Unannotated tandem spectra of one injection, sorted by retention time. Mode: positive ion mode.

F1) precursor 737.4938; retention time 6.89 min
Product m/z,Intensity
507.2771,0.01
735.4869,1.00
737.4918,0.11

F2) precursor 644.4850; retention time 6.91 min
Product m/z,Intensity
89.0602,0.04
133.0863,0.05
177.1127,0.02
255.2325,1.00
256.2352,0.18
257.2392,0.02
419.2264,0.02
625.4532,0.11
626.4556,0.04
642.4791,0.39
644.4864,0.03

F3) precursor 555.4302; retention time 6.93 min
Product m/z,Intensity
89.0596,0.02
133.0856,0.03
177.1118,0.01
255.2323,1.00
256.2357,0.18
257.2388,0.02
537.3994,0.14
538.4050,0.05
539.4031,0.01
555.4296,0.07

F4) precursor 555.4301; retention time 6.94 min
Product m/z,Intensity
89.0605,0.03
133.0857,0.03
177.1128,0.02
255.2324,1.00
256.2359,0.18
257.2379,0.02
537.4011,0.14
538.4025,0.05
539.4099,0.01
555.4308,0.05

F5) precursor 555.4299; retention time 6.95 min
Product m/z,Intensity
89.0598,0.03
133.0859,0.03
177.1128,0.01
255.2326,1.00
256.2360,0.18
257.2395,0.02
537.4002,0.14
538.4041,0.04
555.4294,0.06

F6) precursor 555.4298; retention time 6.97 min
Product m/z,Intensity
89.0601,0.03
133.0864,0.03
177.1129,0.01
255.2326,1.00
256.2360,0.18
257.2384,0.02
537.4003,0.15
538.4041,0.04
539.4083,0.01
555.4301,0.06

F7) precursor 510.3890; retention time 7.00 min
Product m/z,Intensity
89.0599,0.02
95.0859,0.02
133.0863,0.03
135.1174,0.03
142.0268,0.49
147.1177,0.04
161.1334,0.04
175.1486,0.02
255.2327,1.00
256.2363,0.19
369.3520,0.24
370.3553,0.06
493.3731,0.15
494.3733,0.04

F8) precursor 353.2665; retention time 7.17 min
Product m/z,Intensity
90.0549,0.14
95.0819,0.09
107.0530,0.15
129.0747,0.18
131.0894,0.09
165.1665,0.12
167.1769,0.10
295.2926,0.10
313.2994,0.27
331.3070,0.36
335.1643,0.09
350.7688,0.10
351.1389,0.14
353.2644,1.00

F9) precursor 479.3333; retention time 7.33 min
Product m/z,Intensity
89.0607,0.13
117.0936,0.06
133.0847,0.07
153.1236,0.06
177.1134,0.08
181.1258,0.08
191.1085,0.11
207.0347,0.06
278.7330,0.08
315.2284,0.06
439.2170,0.07
462.3274,0.08
477.3403,0.07
479.3376,1.00

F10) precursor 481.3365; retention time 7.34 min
Product m/z,Intensity
80.0563,0.08
85.1029,0.07
89.0600,0.27
133.0848,0.29
146.0945,0.06
156.0795,0.07
177.1098,0.10
239.1251,0.06
269.2520,0.07
283.2640,1.00
284.2647,0.22
313.2767,0.07
362.2311,0.06
479.3358,0.44

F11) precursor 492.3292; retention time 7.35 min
Product m/z,Intensity
87.0481,0.05
95.0853,0.04
124.0773,0.04
133.0851,0.09
137.1399,0.04
166.0836,0.07
171.1388,0.14
199.1681,0.06
221.1424,0.04
239.2408,0.04
283.2650,1.00
284.2703,0.15
435.3114,0.05
490.3844,0.06

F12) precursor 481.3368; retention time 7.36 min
Product m/z,Intensity
87.0433,0.03
89.0600,0.22
95.0859,0.05
133.0855,0.21
155.0998,0.04
175.1007,0.05
177.1085,0.14
221.1405,0.05
222.1516,0.02
283.2625,1.00
284.1209,0.03
284.2661,0.21
465.2023,0.02
479.3377,0.14

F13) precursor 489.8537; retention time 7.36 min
Product m/z,Intensity
89.0600,0.09
124.0839,0.05
164.0179,0.04
171.1403,0.08
219.1907,0.04
221.1397,0.03
237.2268,0.04
239.2437,0.07
283.2642,1.00
284.2691,0.12
285.2716,0.04
357.2786,0.04
487.3127,0.04
488.2967,0.09

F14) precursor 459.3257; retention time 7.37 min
Product m/z,Intensity
89.0602,0.20
109.1032,0.08
124.0830,0.04
133.0847,0.23
165.0897,0.05
177.1123,0.10
178.1111,0.06
221.1357,0.14
239.2370,0.07
265.1677,0.05
283.2642,1.00
284.2620,0.18
340.2087,0.05
457.3514,0.25

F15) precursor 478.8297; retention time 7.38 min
Product m/z,Intensity
85.1018,0.04
89.0608,0.16
95.0881,0.03
133.0858,0.14
144.0806,0.03
155.0993,0.03
175.0963,0.03
177.1105,0.05
188.1010,0.04
221.1360,0.02
239.2350,0.03
283.2618,1.00
284.2680,0.14
377.2151,0.03

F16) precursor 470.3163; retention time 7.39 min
Product m/z,Intensity
89.0593,0.04
95.0868,0.09
109.0990,0.05
133.0874,0.08
144.0766,0.07
177.1142,0.05
181.0957,0.03
188.1005,0.05
201.0731,0.03
239.2341,0.14
283.2632,1.00
284.2661,0.22
333.2217,0.03
462.7604,0.03

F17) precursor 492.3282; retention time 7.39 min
Product m/z,Intensity
89.0609,0.15
95.0833,0.03
98.9805,0.04
109.1030,0.04
133.0854,0.11
135.1143,0.05
177.1119,0.09
255.2314,0.12
283.2627,1.00
284.2646,0.22
390.1659,0.04
471.2981,0.03
489.2611,0.05
489.3622,0.04

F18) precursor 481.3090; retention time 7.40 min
Product m/z,Intensity
85.1020,0.02
89.0589,0.04
95.0863,0.02
133.0858,0.11
134.0899,0.02
166.0894,0.02
177.1127,0.03
188.1030,0.02
239.2379,0.02
283.2176,0.02
283.2636,0.44
284.2681,0.12
479.3295,0.05
481.3070,1.00

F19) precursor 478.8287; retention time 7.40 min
Product m/z,Intensity
81.0716,0.05
89.0590,0.10
97.1005,0.04
124.0925,0.03
133.0876,0.25
144.0743,0.03
151.0966,0.04
166.0914,0.04
177.1086,0.05
239.2380,0.07
283.2632,1.00
284.2651,0.16
285.2672,0.03
470.3170,0.06

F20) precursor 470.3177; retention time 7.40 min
Product m/z,Intensity
89.0614,0.13
95.0891,0.06
133.0858,0.12
144.0741,0.04
145.9585,0.04
166.0899,0.04
171.0622,0.03
233.2306,0.03
239.2330,0.06
283.2626,1.00
284.2654,0.24
377.2234,0.05
467.7826,0.04
470.3220,0.12

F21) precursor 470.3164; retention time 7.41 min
Product m/z,Intensity
81.0739,0.05
87.0463,0.06
89.0607,0.08
95.0873,0.04
97.1022,0.04
109.1051,0.07
188.1086,0.06
210.1156,0.07
221.1432,0.06
236.1277,0.04
239.2370,0.06
240.2404,0.07
283.2640,1.00
284.2683,0.31

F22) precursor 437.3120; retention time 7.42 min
Product m/z,Intensity
87.0453,0.06
89.0588,0.11
98.9833,0.14
109.1021,0.05
113.1241,0.04
133.0856,0.23
177.1096,0.10
221.1375,0.13
239.2409,0.06
283.2628,1.00
284.2668,0.23
377.2629,0.08
434.7762,0.04
435.3162,0.08

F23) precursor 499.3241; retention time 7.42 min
Product m/z,Intensity
89.0584,0.03
95.0866,0.02
171.1407,0.02
177.1102,0.02
221.1931,0.02
239.2340,0.02
261.2555,0.02
283.2267,0.02
283.2632,0.20
284.2615,0.05
307.2636,0.02
496.8228,0.02
497.3513,0.03
499.3240,1.00

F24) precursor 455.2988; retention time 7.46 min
Product m/z,Intensity
164.9330,0.07
174.0718,0.08
177.1095,0.07
179.1765,0.06
203.1783,0.06
210.1184,0.08
215.1855,0.08
281.0170,0.06
283.2638,0.12
343.1195,0.08
438.3266,0.06
447.2852,0.07
452.3011,0.06
455.2964,1.00

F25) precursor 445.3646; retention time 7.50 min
Product m/z,Intensity
83.0868,0.07
149.1347,0.06
165.0907,0.07
179.1780,0.06
184.0658,0.06
203.1057,0.11
259.0598,0.06
273.1879,0.10
283.2634,1.00
284.2644,0.21
399.2321,0.08
427.3478,0.14
428.3693,0.06
442.7509,0.06

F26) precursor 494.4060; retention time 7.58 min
Product m/z,Intensity
177.1095,0.01
239.1475,0.01
255.2370,0.01
283.2638,1.00
284.2654,0.19
285.2708,0.02
477.3751,0.12
478.3916,0.02
494.4009,0.02

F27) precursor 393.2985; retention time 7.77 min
Product m/z,Intensity
132.1018,0.06
135.1125,0.10
175.0220,0.10
201.1596,0.06
258.8910,0.08
274.0379,0.05
277.2083,0.06
303.0303,0.08
393.2957,1.00

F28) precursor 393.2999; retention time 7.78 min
Product m/z,Intensity
115.0607,0.13
216.1341,0.06
232.2141,0.08
255.2036,0.05
305.2379,0.06
323.0400,0.05
335.8207,0.10
340.8418,0.07
391.2104,0.08
391.3149,0.07
393.3008,1.00

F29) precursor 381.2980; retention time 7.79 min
Product m/z,Intensity
87.0492,0.04
142.1285,0.04
184.0721,0.04
194.1494,0.04
195.1756,0.03
261.1671,0.03
263.0702,0.05
286.1323,0.04
319.3274,0.03
338.3416,0.06
339.1813,0.04
342.7820,0.03
379.2477,0.04
381.2969,1.00

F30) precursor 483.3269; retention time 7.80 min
Product m/z,Intensity
108.8689,0.02
116.0564,0.01
117.0933,0.02
175.1502,0.02
223.1444,0.01
292.2381,0.01
339.3585,0.01
464.2830,0.02
465.3457,0.01
465.4137,0.02
481.1167,0.01
481.1690,0.01
481.3499,1.00
483.3312,0.16

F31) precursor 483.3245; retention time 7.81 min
Product m/z,Intensity
87.0443,0.05
116.0762,0.03
133.0916,0.03
189.1301,0.03
189.1646,0.02
213.1546,0.02
255.0871,0.02
383.8435,0.02
425.3216,0.02
464.3858,0.02
480.1583,0.02
480.4507,0.02
481.3490,1.00
483.3309,0.38

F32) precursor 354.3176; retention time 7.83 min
Product m/z,Intensity
89.0419,0.11
99.0626,0.20
122.0641,0.08
129.0718,0.10
147.0840,0.14
153.1671,0.09
211.1921,0.10
266.0578,0.08
313.2926,0.16
331.3026,1.00
332.3043,0.26
333.3098,0.12
352.3604,0.09
354.3132,0.11

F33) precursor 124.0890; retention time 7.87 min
Product m/z,Intensity
83.0636,0.04
124.0868,1.00

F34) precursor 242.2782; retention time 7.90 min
Product m/z,Intensity
85.1023,1.00
99.1164,0.27
123.1119,0.26
125.0593,0.24
163.1121,0.54
212.0755,0.18

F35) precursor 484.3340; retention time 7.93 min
Product m/z,Intensity
89.0619,0.04
97.0880,0.04
97.1087,0.06
133.0880,0.05
135.0909,0.04
137.1344,0.08
166.0830,0.04
267.2690,0.09
311.2950,1.00
312.2964,0.20
312.8023,0.04
313.2998,0.08
322.1170,0.04
481.3489,0.05

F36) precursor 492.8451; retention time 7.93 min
Product m/z,Intensity
87.0439,0.03
89.0606,0.10
98.9820,0.02
133.0861,0.12
171.1400,0.02
177.1174,0.05
179.1361,0.02
199.1673,0.04
218.2076,0.02
227.2028,0.05
267.2725,0.04
283.2654,0.02
311.2950,1.00
312.2987,0.14

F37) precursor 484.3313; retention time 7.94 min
Product m/z,Intensity
89.0608,0.09
133.0909,0.07
141.1627,0.02
144.0812,0.03
166.0965,0.07
171.1362,0.03
177.1147,0.03
232.1319,0.04
267.2731,0.05
311.2425,0.02
311.2946,1.00
312.2958,0.21
482.3440,0.02
484.3381,0.03

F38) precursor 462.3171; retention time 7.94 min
Product m/z,Intensity
85.1049,0.20
109.1040,0.10
127.1143,0.09
133.0856,0.10
166.0899,0.09
178.1169,0.10
197.1320,0.12
205.1934,0.10
311.2957,1.00
311.9624,0.11
312.2925,0.31
329.1953,0.12
330.1891,0.11
351.2004,0.13

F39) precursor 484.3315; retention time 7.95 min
Product m/z,Intensity
83.0845,0.04
95.0862,0.07
115.1141,0.04
133.0893,0.10
188.1071,0.03
267.2683,0.05
268.2709,0.04
311.2935,1.00
311.3888,0.04
312.2972,0.29
481.2902,0.06
481.3475,0.06
481.4008,0.03
482.4143,0.04

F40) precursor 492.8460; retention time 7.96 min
Product m/z,Intensity
89.0618,0.19
133.0887,0.15
166.0908,0.03
171.1381,0.03
175.0998,0.03
177.1152,0.10
221.1458,0.03
265.1667,0.04
267.2669,0.07
283.2646,0.06
311.2467,0.05
311.2942,1.00
312.2960,0.24
313.3043,0.05

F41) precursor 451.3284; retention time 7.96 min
Product m/z,Intensity
89.0595,0.29
95.0885,0.06
99.1155,0.05
124.0790,0.06
133.0897,0.13
138.0612,0.05
174.0791,0.06
177.1105,0.15
185.1894,0.07
199.1679,0.05
263.1487,0.05
311.2938,1.00
312.2294,0.06
312.2993,0.19

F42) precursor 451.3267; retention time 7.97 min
Product m/z,Intensity
81.0725,0.11
83.0855,0.07
89.0610,0.20
95.0874,0.11
133.0877,0.19
155.0995,0.05
171.1397,0.08
177.1116,0.08
183.1703,0.05
227.1962,0.09
267.2727,0.06
311.2964,1.00
312.2991,0.23
315.1569,0.05

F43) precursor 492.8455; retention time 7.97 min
Product m/z,Intensity
89.0610,0.09
122.1035,0.04
133.0876,0.15
134.0895,0.07
144.0803,0.06
177.1133,0.10
188.1065,0.04
225.1736,0.04
311.2086,0.05
311.2945,1.00
312.2982,0.14
365.2806,0.05
391.9140,0.04
484.8395,0.07

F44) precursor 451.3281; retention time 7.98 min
Product m/z,Intensity
89.0592,0.29
90.0658,0.05
133.0851,0.25
134.0930,0.05
137.0400,0.05
171.1436,0.06
177.1161,0.15
221.1406,0.09
267.2715,0.15
311.2949,1.00
311.3836,0.06
312.2995,0.32
361.2315,0.07
449.2338,0.05

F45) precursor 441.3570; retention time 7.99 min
Product m/z,Intensity
97.0997,0.06
111.1182,0.06
128.9569,0.07
137.1387,0.06
147.1156,0.07
259.2456,0.06
268.2601,0.06
311.2906,0.14
347.1759,0.06
374.8250,0.06
422.3403,0.08
425.2965,0.06
438.5039,0.11
441.3544,1.00

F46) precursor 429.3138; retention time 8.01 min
Product m/z,Intensity
89.0607,0.34
133.0892,0.24
175.0949,0.16
177.1119,0.14
189.1657,0.12
221.1374,0.13
246.2252,0.12
265.1653,0.19
311.2953,1.00
312.3010,0.47
410.4064,0.12
421.8993,0.13
426.7780,0.15
427.2898,0.27

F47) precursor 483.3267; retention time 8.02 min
Product m/z,Intensity
81.0309,0.09
87.0459,0.07
89.0591,0.07
117.0899,0.12
135.1009,0.07
144.0807,0.10
175.1455,0.07
283.9920,0.07
311.3037,0.21
312.3002,0.07
313.2655,0.07
431.7630,0.08
481.2770,0.10
483.3249,1.00

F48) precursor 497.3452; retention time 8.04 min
Product m/z,Intensity
89.0606,0.01
144.0783,0.02
151.1139,0.01
179.1503,0.02
266.8214,0.02
304.2335,0.02
311.2936,0.02
414.0103,0.02
431.7651,0.01
460.2255,0.02
494.5586,0.01
495.3373,0.03
495.8386,0.03
497.3455,1.00

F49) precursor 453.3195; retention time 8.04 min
Product m/z,Intensity
89.0620,0.11
112.1162,0.04
155.0217,0.06
157.1194,0.04
194.1118,0.04
197.0170,0.05
222.1428,0.04
244.0403,0.06
311.2939,0.20
314.3118,0.05
319.1914,0.06
451.2941,0.13
451.7978,0.13
453.3185,1.00

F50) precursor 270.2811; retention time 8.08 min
Product m/z,Intensity
133.8681,0.12
148.0790,0.12
186.8748,0.07
223.8993,0.08
270.2780,1.00

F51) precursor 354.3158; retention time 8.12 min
Product m/z,Intensity
75.0273,0.06
76.9941,0.07
95.0181,0.08
99.0620,0.07
115.0636,0.09
147.0800,0.13
295.2867,0.12
301.6717,0.08
303.2712,0.06
311.2999,0.08
313.2965,0.34
331.3017,1.00
331.9153,0.08
332.3047,0.23

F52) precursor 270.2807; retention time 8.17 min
Product m/z,Intensity
98.0984,0.09
125.1309,0.06
138.9663,0.07
194.2036,0.06
252.2705,0.09
270.2820,1.00

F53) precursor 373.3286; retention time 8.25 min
Product m/z,Intensity
109.1032,0.04
111.1169,0.04
157.1248,0.08
167.0024,0.07
267.2678,0.07
268.2701,0.04
268.9807,0.05
280.2546,0.04
311.2950,1.00
312.2929,0.14
313.3029,0.11
316.3145,0.06
357.0617,0.04
371.2376,0.05

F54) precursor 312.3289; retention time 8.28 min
Product m/z,Intensity
119.0865,0.03
133.0601,0.04
145.1047,0.06
241.2238,0.06
265.2101,0.07
266.2852,0.05
267.1789,0.04
268.0442,0.04
270.2741,0.08
271.2862,0.12
272.3001,0.06
312.3298,1.00

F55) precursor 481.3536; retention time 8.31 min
Product m/z,Intensity
174.1299,0.17
188.0989,0.17
201.1266,0.11
239.1154,0.12
255.1382,0.16
261.1685,0.11
279.0069,0.15
293.7078,0.14
311.3060,0.15
333.7070,0.15
364.3358,0.14
464.2789,0.12
465.3973,0.14
481.3515,1.00

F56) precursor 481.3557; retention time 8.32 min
Product m/z,Intensity
87.0621,0.07
109.1009,0.09
143.1450,0.06
148.0739,0.08
191.8997,0.08
199.0983,0.05
223.0621,0.10
276.0424,0.06
284.2658,0.06
299.2815,0.09
353.2673,0.07
479.1873,0.09
479.4335,0.06
481.3496,1.00

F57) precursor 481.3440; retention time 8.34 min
Product m/z,Intensity
109.0526,1.00
203.1291,0.59
223.1527,0.57
224.1754,0.64
260.2464,0.70
261.1732,0.50
285.2702,0.68
303.1602,0.61
311.2932,0.59
463.3481,0.50
465.3879,0.41
479.3654,0.75
479.4037,0.57
479.4523,0.52

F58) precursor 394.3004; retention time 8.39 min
Product m/z,Intensity
107.0858,0.28
109.1029,1.00
110.1070,0.82
135.1185,0.23
150.0269,0.17
177.1091,0.21
203.1778,0.21
227.1964,0.35
242.1154,0.26
338.2725,0.35
348.1959,0.19
392.1633,0.17
392.2572,0.22
394.3015,0.97

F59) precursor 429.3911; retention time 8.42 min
Product m/z,Intensity
109.1005,1.00
127.1093,0.13
135.1104,0.09
151.0773,0.07
163.1475,0.10
165.0068,0.09
165.0915,0.22
178.9966,0.11
241.1947,0.09
267.2788,0.17
383.0991,0.07
393.3667,0.16
427.3018,0.72
427.3535,0.21

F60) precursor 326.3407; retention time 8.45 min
Product m/z,Intensity
129.0076,0.05
171.1187,0.06
191.1438,0.07
230.8534,0.05
282.3367,0.06
284.2975,0.50
285.2872,0.06
289.2907,0.06
326.3394,1.00

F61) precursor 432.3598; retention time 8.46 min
Product m/z,Intensity
98.9842,0.17
151.0768,0.14
152.0848,0.12
157.0646,0.05
164.0886,0.10
164.9871,0.11
178.9947,0.06
189.0898,0.14
191.1072,1.00
192.9824,0.05
194.9937,0.09
414.3408,0.10
430.2841,0.07
432.3599,0.39

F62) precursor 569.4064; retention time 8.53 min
Product m/z,Intensity
81.0328,0.10
86.0609,0.07
115.1104,0.10
117.0579,0.07
117.0866,0.12
145.0940,0.05
159.0700,0.05
173.1525,0.14
185.1429,0.12
214.1534,0.09
231.1893,0.06
243.1756,0.07
284.2942,0.05
569.4058,1.00

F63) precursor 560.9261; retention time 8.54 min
Product m/z,Intensity
86.0606,0.28
115.1143,0.62
117.0921,0.46
128.0701,0.13
166.1036,0.13
174.1433,0.13
233.1677,0.12
291.2202,0.24
310.3102,0.23
318.2275,0.12
423.3684,0.12
557.4358,0.72
558.4437,1.00
559.3881,0.48

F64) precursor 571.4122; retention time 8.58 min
Product m/z,Intensity
81.0322,0.23
115.1142,0.15
173.1535,0.12
174.1556,0.11
175.1345,0.12
185.1311,0.10
232.1959,0.10
251.1839,0.11
319.2621,0.09
482.7076,0.09
504.3747,0.09
568.4268,0.18
569.4028,1.00
571.4145,0.34

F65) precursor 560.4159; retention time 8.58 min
Product m/z,Intensity
87.0430,0.19
90.9791,0.15
115.0750,0.31
115.1088,0.47
117.0909,0.38
118.0593,0.17
175.1319,0.45
227.1225,0.13
233.1732,0.27
291.2052,0.14
311.2966,0.20
449.3608,0.13
557.4372,1.00
558.4459,0.45

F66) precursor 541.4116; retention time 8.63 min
Product m/z,Intensity
79.0575,0.09
87.0436,0.08
142.0251,0.14
143.0251,0.08
175.1339,0.12
203.1308,0.18
215.1859,0.12
244.0963,0.08
282.2850,0.13
283.2688,0.15
315.1809,0.11
467.3810,0.08
538.5138,0.23
541.4070,1.00

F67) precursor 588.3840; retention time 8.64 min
Product m/z,Intensity
117.0923,0.16
134.0896,0.08
211.2081,0.08
227.2011,1.00
228.2017,0.22
311.2949,0.11
366.2701,0.15
386.3918,0.08
393.9627,0.07
558.0096,0.32
569.3950,0.06
586.0571,0.36
586.4034,0.21
588.3925,0.60

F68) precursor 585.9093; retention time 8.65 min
Product m/z,Intensity
81.0622,0.06
87.0456,0.08
155.1430,0.08
227.2021,1.00
255.2310,0.07
334.2415,0.07
345.2278,0.09
364.2867,0.08
475.9967,0.10
558.0136,0.18
582.3951,0.07
582.8682,0.12
583.4066,0.08
585.9058,0.18

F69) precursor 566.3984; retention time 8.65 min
Product m/z,Intensity
81.0303,0.12
117.0909,0.21
174.1381,0.10
175.1300,0.17
188.2034,0.13
202.1390,0.09
227.2008,1.00
228.2049,0.12
233.1798,0.14
282.2819,0.37
302.1753,0.09
309.3314,0.10
310.3124,0.57
311.2928,0.35

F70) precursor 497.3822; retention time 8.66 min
Product m/z,Intensity
116.9944,0.07
137.1277,0.06
265.2472,0.07
270.2425,0.08
317.3292,0.12
336.3393,0.08
367.7022,0.09
383.1090,0.07
482.1943,0.07
494.2296,0.10
494.3017,0.07
494.5699,0.11
495.5670,0.12
497.3827,1.00

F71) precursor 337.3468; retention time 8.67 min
Product m/z,Intensity
85.1054,0.08
93.0694,0.10
95.0501,0.05
95.0848,0.08
97.0997,0.07
109.1002,0.11
110.1038,0.07
111.0794,0.07
123.1140,0.07
144.9703,0.10
179.0871,0.06
233.0806,0.07
321.3109,0.10
337.3501,1.00

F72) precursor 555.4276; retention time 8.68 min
Product m/z,Intensity
117.0878,0.03
190.9974,0.03
220.8189,0.05
227.1972,0.14
228.2056,0.03
255.2465,0.05
257.1738,0.03
313.2677,0.03
349.7534,0.04
447.2888,0.04
458.0503,0.04
526.3412,0.03
553.3984,0.05
555.4232,1.00

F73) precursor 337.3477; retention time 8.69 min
Product m/z,Intensity
81.0722,0.04
86.0609,0.06
89.0612,0.05
114.0809,0.08
114.1366,0.08
123.1166,0.05
125.1343,0.06
137.1261,0.05
163.1466,0.08
165.1629,0.06
193.1977,0.07
321.3134,0.11
335.1622,0.06
337.3436,1.00

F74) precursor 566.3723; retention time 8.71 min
Product m/z,Intensity
109.1026,0.06
117.0895,0.05
175.1385,0.05
227.1995,0.38
228.2075,0.05
255.2305,0.05
282.2840,0.17
310.3100,0.08
311.3001,0.05
323.2269,0.05
428.0821,0.05
563.3867,0.06
564.4058,0.13
566.3717,1.00

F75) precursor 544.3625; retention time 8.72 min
Product m/z,Intensity
99.0823,0.08
115.0789,0.08
117.0883,0.15
125.0850,0.09
204.0738,0.10
227.1995,0.66
267.2612,0.09
301.0632,0.09
311.2915,0.16
350.2647,0.08
486.3808,0.09
541.5349,0.17
542.4152,0.21
544.3610,1.00

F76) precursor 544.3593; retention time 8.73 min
Product m/z,Intensity
87.0072,0.60
117.0946,1.00
175.1260,0.62
182.0787,0.57
203.1353,0.62
227.2020,0.87
230.1385,0.62
234.1689,0.64
243.1886,0.60
255.2322,0.91
495.8302,0.58
541.3716,0.68
541.4055,0.72
541.8540,0.57

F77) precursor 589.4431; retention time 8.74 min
Product m/z,Intensity
86.0628,0.25
99.0810,0.28
115.0786,0.15
115.1104,1.00
117.0862,0.38
118.0963,0.20
171.1394,0.19
173.1555,0.90
175.1311,0.31
199.1656,0.40
227.2011,0.74
233.1731,0.25
252.8351,0.20
586.0499,0.50

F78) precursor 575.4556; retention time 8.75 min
Product m/z,Intensity
86.0591,0.07
117.0897,0.06
171.1374,0.10
175.1341,0.06
199.1692,0.59
227.2011,1.00
228.2042,0.08
233.1713,0.06
255.2356,0.24
339.3272,0.08
340.3287,0.06
572.0575,0.07
573.3606,0.13
575.4607,0.06

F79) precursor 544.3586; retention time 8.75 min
Product m/z,Intensity
86.0611,0.07
123.1182,0.07
133.0877,0.07
142.0486,0.07
181.1633,0.07
201.1740,0.07
215.1489,0.08
227.1990,0.12
494.0000,0.08
494.1755,0.07
509.4560,0.08
542.3826,0.07
542.4540,0.11
544.3595,1.00

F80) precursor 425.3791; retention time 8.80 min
Product m/z,Intensity
107.0845,0.24
111.0793,0.22
111.1199,0.22
137.1321,0.20
147.1163,0.40
151.0814,0.21
193.1583,0.20
195.1383,0.19
195.1751,0.20
203.1805,0.36
229.1952,0.22
231.2099,0.33
259.2456,0.28
425.3829,1.00

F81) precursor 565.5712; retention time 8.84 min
Product m/z,Intensity
91.0519,0.08
176.1398,0.09
232.1630,0.08
282.2769,0.30
283.2782,0.21
299.3018,0.22
310.3111,0.52
311.3128,0.20
321.2767,0.08
327.3353,0.08
508.2991,0.09
562.3280,0.22
563.3858,0.09
565.5707,1.00

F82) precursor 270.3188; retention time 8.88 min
Product m/z,Intensity
85.1027,0.54
132.0941,1.00
139.0715,0.72
147.1158,0.57
155.0815,0.65
171.0681,0.67
231.1300,0.89
240.2432,0.65

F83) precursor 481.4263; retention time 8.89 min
Product m/z,Intensity
81.0738,0.07
99.0805,0.07
109.1002,0.06
131.0824,0.06
137.1351,0.08
143.0572,0.05
175.1360,0.07
207.0869,0.07
228.2339,0.06
242.2846,0.06
339.2800,0.06
423.4405,0.07
467.3209,0.08
481.4261,1.00

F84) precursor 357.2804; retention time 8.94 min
Product m/z,Intensity
97.1019,0.09
135.1157,0.16
145.1030,0.09
149.1327,0.08
157.0938,0.14
173.1351,0.08
185.1541,0.09
192.9901,0.08
221.1535,0.09
241.1982,0.08
284.1887,0.08
338.3488,0.08
355.2480,0.17
357.2767,1.00

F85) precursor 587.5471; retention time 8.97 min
Product m/z,Intensity
178.1143,0.13
199.1711,0.10
228.9165,0.09
247.9341,0.08
278.2823,0.08
282.2740,0.09
352.2481,0.12
385.2222,0.08
466.2244,0.08
475.9959,0.08
558.0314,0.14
565.8667,0.08
585.4719,0.20
587.5461,1.00

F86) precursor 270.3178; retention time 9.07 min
Product m/z,Intensity
125.0566,0.03
214.8696,0.03
270.3153,1.00

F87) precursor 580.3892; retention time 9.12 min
Product m/z,Intensity
87.0452,0.08
117.0917,0.05
149.1241,0.05
227.2024,0.21
255.2290,0.16
280.2566,0.06
296.2666,0.08
310.3133,0.07
389.7773,0.06
409.1884,0.05
467.3334,0.07
577.3857,0.09
578.4454,0.06
580.3878,1.00

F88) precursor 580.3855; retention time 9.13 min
Product m/z,Intensity
97.0997,0.06
117.0918,0.15
168.1290,0.05
200.1210,0.06
227.1998,0.08
273.1958,0.07
296.2603,0.06
410.9570,0.05
429.2834,0.08
520.0312,0.06
577.4036,0.08
577.9224,0.06
578.4398,0.06
580.3904,1.00

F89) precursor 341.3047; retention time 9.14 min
Product m/z,Intensity
85.1010,0.10
95.0876,0.11
97.1066,0.16
112.0807,0.10
163.0809,0.08
174.0690,0.10
192.0405,0.09
268.2993,0.08
298.3111,0.08
321.3376,0.13
322.2526,0.08
339.2628,0.07
339.7075,0.12
341.3090,1.00

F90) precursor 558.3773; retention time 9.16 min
Product m/z,Intensity
87.0428,0.17
124.0890,0.07
146.1161,0.07
227.1964,0.11
255.2320,0.19
262.2531,0.07
357.2802,0.09
393.2302,0.07
394.7462,0.06
434.6989,0.06
537.5091,0.07
555.4539,0.08
556.3710,0.09
558.3755,1.00

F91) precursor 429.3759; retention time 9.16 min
Product m/z,Intensity
83.0886,0.13
97.1046,0.12
135.0812,0.11
139.1463,0.11
149.0934,0.13
150.0958,0.12
155.1778,0.11
165.0710,0.11
165.0885,0.24
229.1705,0.13
287.9862,0.11
427.2344,0.12
427.3051,1.00
429.3708,0.65

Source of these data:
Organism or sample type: Homo sapiens
Acquired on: maXis
Study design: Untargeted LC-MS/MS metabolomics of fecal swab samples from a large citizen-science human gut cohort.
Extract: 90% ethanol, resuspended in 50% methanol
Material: feces
Clinical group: healthy
Dataset: AmericanGut3K dataset
Keywords: Fecal
